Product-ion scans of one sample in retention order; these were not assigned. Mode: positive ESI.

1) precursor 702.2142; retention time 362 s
371.100=999
355.072=827
663.449=661
372.100=569
445.123=505
664.461=406
299.071=288
429.082=283
430.099=249
223.063=236
281.048=231
225.044=211
359.030=193
297.084=186

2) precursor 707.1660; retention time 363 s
707.172=999
357.061=94
704.589=74
184.072=66
675.415=60
431.096=53
371.102=49
429.096=40
589.477=40
448.136=39
663.447=39
373.089=38
705.445=37
641.483=36

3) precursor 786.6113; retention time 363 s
184.073=999
786.600=209
619.493=118
185.077=69
620.492=45
782.569=34
783.576=26
784.584=18
186.078=17
621.508=17
724.492=13
339.250=13

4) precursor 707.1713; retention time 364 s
707.170=999
641.476=91
705.614=81
357.069=70
371.106=59
184.073=57
431.087=50
541.955=47
667.402=46
326.087=45
361.234=45
641.527=45
224.070=43
374.110=43

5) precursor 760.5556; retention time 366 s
184.073=999
185.076=98
758.568=27
641.481=16
186.076=12
619.506=10

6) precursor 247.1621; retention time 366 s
124.087=999
189.112=183
125.087=166
247.161=73
80.947=47
149.012=45
148.085=30
138.979=28

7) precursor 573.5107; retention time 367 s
559.469=999
541.462=784
405.375=666
557.461=644
369.345=580
369.278=547
520.263=537
140.067=408
193.157=408
437.319=387
313.269=376
149.134=365
315.110=354
450.293=354

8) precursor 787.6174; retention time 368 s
184.073=999
787.608=186
619.494=66
185.076=64
784.581=28
785.654=20
620.502=16
186.078=14
785.595=11
783.584=10

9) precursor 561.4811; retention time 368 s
559.517=999
543.481=68
544.477=34
525.480=22
523.447=17
283.286=15
545.416=15
522.232=15
214.086=14
351.267=14
557.617=13
327.323=12
131.085=12
392.124=12

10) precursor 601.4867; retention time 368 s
599.460=999
562.496=345
171.101=310
597.103=253
165.127=246
197.152=232
248.090=232
196.865=225
438.395=225
84.089=211
90.978=211
207.990=211
599.395=211
249.074=197

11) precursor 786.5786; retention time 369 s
184.072=999
185.077=71
782.561=37
619.497=36
783.584=21
784.585=17
620.505=16
724.505=15

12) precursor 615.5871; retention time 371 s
339.251=999
401.736=566
341.214=500
383.174=489
559.505=422
189.123=389
196.856=389
266.086=389
221.115=377
233.777=366
398.894=366
566.258=355
579.420=355
597.493=344

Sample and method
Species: Homo sapiens
Mass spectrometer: maXis
Study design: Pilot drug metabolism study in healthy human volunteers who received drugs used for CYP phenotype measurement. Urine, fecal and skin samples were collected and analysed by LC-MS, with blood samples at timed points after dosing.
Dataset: DrugMetabolism
